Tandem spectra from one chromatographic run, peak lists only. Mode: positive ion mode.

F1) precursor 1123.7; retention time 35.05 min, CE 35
ProductMz	rel. int.
994.6	7
995.6	4
1037.6	3
1038.6	2
1065.6	100
1066.6	65
1067.7	19
1095.7	4
1096.7	2
1105.6	24
1106.6	16
1107.7	5

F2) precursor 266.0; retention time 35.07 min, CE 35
ProductMz	rel. int.
249.1	100

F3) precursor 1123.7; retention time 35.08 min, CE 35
ProductMz	rel. int.
863.5	3
898.5	2
994.5	7
995.5	4
1037.7	4
1038.6	3
1065.5	100
1066.6	60
1067.6	19
1095.6	4
1096.7	2
1105.7	25
1106.7	12
1107.7	6

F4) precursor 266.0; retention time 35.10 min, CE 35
ProductMz	rel. int.
249.1	100

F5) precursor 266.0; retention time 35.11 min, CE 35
ProductMz	rel. int.
249.1	100

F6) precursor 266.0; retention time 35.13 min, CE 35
ProductMz	rel. int.
249.0	100

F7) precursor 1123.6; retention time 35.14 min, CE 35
ProductMz	rel. int.
863.4	2
994.6	8
995.6	4
1037.6	3
1038.7	3
1065.6	100
1066.6	59
1067.7	17
1095.7	3
1096.6	2
1105.7	24
1106.6	15
1107.8	6

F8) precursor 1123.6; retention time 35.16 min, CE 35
ProductMz	rel. int.
863.5	2
898.6	2
994.6	6
995.6	4
1037.7	4
1038.7	3
1065.6	100
1066.6	55
1067.7	17
1095.6	4
1096.6	2
1105.7	25
1106.7	16
1107.8	6

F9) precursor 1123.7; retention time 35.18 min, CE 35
ProductMz	rel. int.
898.6	2
994.6	8
995.6	3
1037.7	2
1038.7	3
1065.6	100
1066.6	64
1067.6	20
1095.7	4
1096.7	3
1105.6	23
1106.6	14
1107.8	4

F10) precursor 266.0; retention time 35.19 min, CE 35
ProductMz	rel. int.
249.1	100

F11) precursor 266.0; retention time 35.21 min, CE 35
ProductMz	rel. int.
249.1	100

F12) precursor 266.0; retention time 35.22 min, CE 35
ProductMz	rel. int.
249.0	100

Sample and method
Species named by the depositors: Lotus japonicus
Mass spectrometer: LTQ-FT (Thermo Fisher Scientific)
Sample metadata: organism: Lotus japonicus; ecotype: B-129; tissue: stem
Dataset: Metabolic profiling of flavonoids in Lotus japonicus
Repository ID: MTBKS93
